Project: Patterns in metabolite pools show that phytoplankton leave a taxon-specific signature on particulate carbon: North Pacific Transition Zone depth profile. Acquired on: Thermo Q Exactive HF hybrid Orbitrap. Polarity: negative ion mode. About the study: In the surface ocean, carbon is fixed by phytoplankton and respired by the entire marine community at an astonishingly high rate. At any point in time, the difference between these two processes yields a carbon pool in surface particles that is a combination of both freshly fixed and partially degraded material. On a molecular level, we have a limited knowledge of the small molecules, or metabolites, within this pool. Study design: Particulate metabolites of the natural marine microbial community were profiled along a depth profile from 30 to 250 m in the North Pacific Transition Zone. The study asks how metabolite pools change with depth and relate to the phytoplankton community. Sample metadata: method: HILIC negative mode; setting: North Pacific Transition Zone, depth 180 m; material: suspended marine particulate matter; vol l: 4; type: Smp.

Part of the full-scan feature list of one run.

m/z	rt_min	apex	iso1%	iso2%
662.661	10.90	2.6e4	-	-
603.667	10.90	2.4e4	-	-
680.329	10.90	2.3e4	-	-
498.992	10.92	2.9e5	16	48
515.994	10.92	2.8e5	-	-
499.658	10.92	2.8e5	10	-
694.003	10.92	2.5e5	23	98
497.660	10.92	2.4e5	24	-
517.991	10.92	2.3e5	-	-
444.657	10.92	1.4e5	-	-
517.325	10.92	1.3e5	-	-
146.966	10.92	1.3e5	-	-
516.660	10.92	1.3e5	-	-
553.327	10.92	1.3e5	-	-
692.672	10.92	1.2e5	-	-
551.329	10.92	1.2e5	-	-
660.665	10.92	1.1e5	-	-
428.986	10.92	9.1e4	-	-
658.002	10.92	8.7e4	-	-
677.667	10.92	7.9e4	-	-
481.324	10.92	7.8e4	-	-
641.666	10.92	7.6e4	-	-
553.992	10.92	7.6e4	-	-
676.336	10.92	7.5e4	39	95
729.339	10.92	7.3e4	-	-
642.997	10.92	7.3e4	-	-
730.670	10.92	7.1e4	-	-
443.991	10.92	7.0e4	-	-
587.996	10.92	6.7e4	-	-
606.330	10.92	6.2e4	-	-
605.663	10.92	6.0e4	-	-
587.331	10.92	6.0e4	-	-
463.656	10.92	5.9e4	-	-
411.318	10.92	5.8e4	-	-
661.997	10.92	5.5e4	-	-
800.675	10.92	5.1e4	-	-
410.653	10.92	4.8e4	-	-
836.510	10.92	4.7e4	-	-
482.655	10.92	4.6e4	-	-
623.331	10.92	4.5e4	-	-
589.328	10.92	4.5e4	-	-
461.659	10.92	4.4e4	-	-
819.008	10.92	4.3e4	-	-
804.670	10.92	4.2e4	-	-
781.011	10.92	4.1e4	-	-
430.317	10.92	4.0e4	-	-
679.663	10.92	3.9e4	-	-
585.999	10.92	3.8e4	-	-
328.984	10.92	3.7e4	-	-
643.662	10.92	3.6e4	-	-
390.988	10.92	3.5e4	-	-
838.754	10.92	3.4e4	-	-
392.319	10.92	3.2e4	-	-
817.678	10.92	3.2e4	-	-
356.484	10.92	2.8e4	-	-
691.340	10.92	2.6e4	-	-
512.998	10.92	2.5e4	-	-
805.336	10.92	2.1e4	-	-
833.348	10.92	1.9e4	-	-
442.659	10.92	1.8e4	-	-
656.005	10.92	1.3e4	-	-
409.987	10.93	3.9e5	-	-
91.966	10.93	3.6e5	-	-
498.326	10.93	3.3e5	15	68
837.342	10.93	1.9e5	-	-
437.487	10.93	1.9e5	-	-
110.916	10.93	1.8e5	-	-
836.677	10.93	1.5e5	27	104
551.995	10.93	1.3e5	-	-
552.661	10.93	1.2e5	-	-
426.989	10.93	1.2e5	-	-
445.988	10.93	1.2e5	-	-
428.320	10.93	1.2e5	-	-
659.334	10.93	1.0e5	-	-
515.328	10.93	9.4e4	-	-
426.323	10.93	9.2e4	-	-
766.671	10.93	9.1e4	-	-
445.323	10.93	8.9e4	-	-
550.664	10.93	8.3e4	-	-
481.990	10.93	8.2e4	-	-
429.652	10.93	7.8e4	-	-
275.482	10.93	7.6e4	-	-
480.658	10.93	7.4e4	-	-
785.670	10.93	6.9e4	-	-
640.334	10.93	6.9e4	-	-
803.338	10.93	6.6e4	-	-
208.935	10.93	6.6e4	-	-
768.002	10.93	6.4e4	-	-
839.505	10.93	6.2e4	58	-
514.662	10.93	6.2e4	-	-
838.507	10.93	5.8e4	-	-
657.337	10.93	5.7e4	-	-
447.320	10.93	5.2e4	-	-
549.998	10.93	4.8e4	-	-
639.668	10.93	4.8e4	-	-
483.321	10.93	4.2e4	-	-
747.007	10.93	3.7e4	-	-
764.009	10.93	3.6e4	-	-
535.659	10.93	3.3e4	-	-
143.969	10.93	3.3e4	-	-
747.673	10.93	3.3e4	-	-
835.510	10.93	3.2e4	-	-
391.654	10.93	3.1e4	-	-
624.664	10.93	3.1e4	-	-
699.328	10.93	2.6e4	-	-
749.670	10.93	2.5e4	-	-
532.996	10.93	2.4e4	-	-
112.913	10.93	2.3e4	-	-
232.925	10.93	2.2e4	-	-
822.336	10.93	2.2e4	-	-
750.332	10.93	1.9e4	-	-
730.503	10.93	1.8e4	-	-
695.335	10.95	2.6e5	21	53
836.011	10.95	1.9e5	73	-
427.655	10.95	1.3e5	-	-
658.668	10.95	1.2e5	-	-
385.482	10.95	9.5e4	-	-
784.340	10.95	8.8e4	33	55
697.998	10.95	8.3e4	-	-
659.999	10.95	8.2e4	-	-
802.007	10.95	7.1e4	-	-
837.509	10.95	6.2e4	-	-
462.325	10.95	5.1e4	-	-
502.320	10.95	5.0e4	-	-
408.656	10.95	4.6e4	-	-
819.675	10.95	4.2e4	-	-
820.341	10.95	4.0e4	-	-
329.982	10.95	3.9e4	-	-
589.993	10.95	3.7e4	-	-
749.005	10.95	3.0e4	-	-
840.336	10.95	2.8e4	-	-
763.344	10.95	2.6e4	-	-
392.985	10.95	2.2e4	-	-
127.943	10.96	2.7e5	-	-
694.669	10.96	2.5e5	23	75
693.338	10.96	2.1e5	19	-
496.995	10.96	1.6e5	20	-
302.981	10.96	1.3e5	-	-
438.486	10.96	1.2e5	-	-
519.988	10.96	9.9e4	-	-
501.655	10.96	9.5e4	-	-
783.673	10.96	9.2e4	-	-
840.670	10.96	7.9e4	-	-
801.341	10.96	7.4e4	-	-
300.985	10.96	7.1e4	-	-
518.657	10.96	6.2e4	-	-
675.670	10.96	6.0e4	-	-
554.658	10.96	5.9e4	-	-
728.673	10.96	4.2e4	-	-
607.661	10.96	4.1e4	-	-
604.332	10.96	4.0e4	-	-
519.322	10.96	4.0e4	-	-
622.667	10.96	3.9e4	-	-
443.326	10.96	3.8e4	-	-
821.671	10.96	3.6e4	-	-
278.477	10.96	3.2e4	-	-
872.677	10.96	3.2e4	-	-
644.329	10.96	3.0e4	-	-
495.664	10.96	3.0e4	-	-
358.481	10.96	2.1e4	-	-
331.481	10.98	4.7e5	-	-
461.992	10.98	2.6e5	-	-
408.988	10.98	2.2e5	-	-
436.489	10.98	2.1e5	-	-
332.479	10.98	1.8e5	-	-
491.489	10.98	1.5e5	-	-
492.488	10.98	1.1e5	-	-
641.000	10.98	8.3e4	-	-
766.006	10.98	7.7e4	-	-
359.979	10.98	7.6e4	-	-
446.654	10.98	7.3e4	-	-
333.478	10.98	7.3e4	-	-
732.001	10.98	7.2e4	46	-
413.981	10.98	6.8e4	-	-
496.329	10.98	6.6e4	-	-
678.998	10.98	6.4e4	-	-
782.342	10.98	5.2e4	-	-
656.669	10.98	3.9e4	-	-
769.334	10.98	3.6e4	-	-
590.659	10.98	2.8e4	-	-
733.333	10.98	2.8e4	-	-
502.986	10.98	2.6e4	-	-
570.328	10.98	2.4e4	-	-
435.989	10.98	1.8e4	-	-
383.485	10.99	2.6e5	-	-
358.981	10.99	2.4e5	-	-
490.491	10.99	2.4e5	-	-
410.986	10.99	1.8e5	-	-
384.484	10.99	1.8e5	-	-
595.499	10.99	1.6e5	-	-
840.005	10.99	1.6e5	-	-
677.001	10.99	1.1e5	-	-
434.492	10.99	1.1e5	-	-
621.002	10.99	7.7e4	-	-
802.672	10.99	6.8e4	-	-
675.004	10.99	6.1e4	-	-
439.484	10.99	6.1e4	-	-
732.667	10.99	5.2e4	-	-
274.483	10.99	4.7e4	-	-
586.664	10.99	4.5e4	-	-
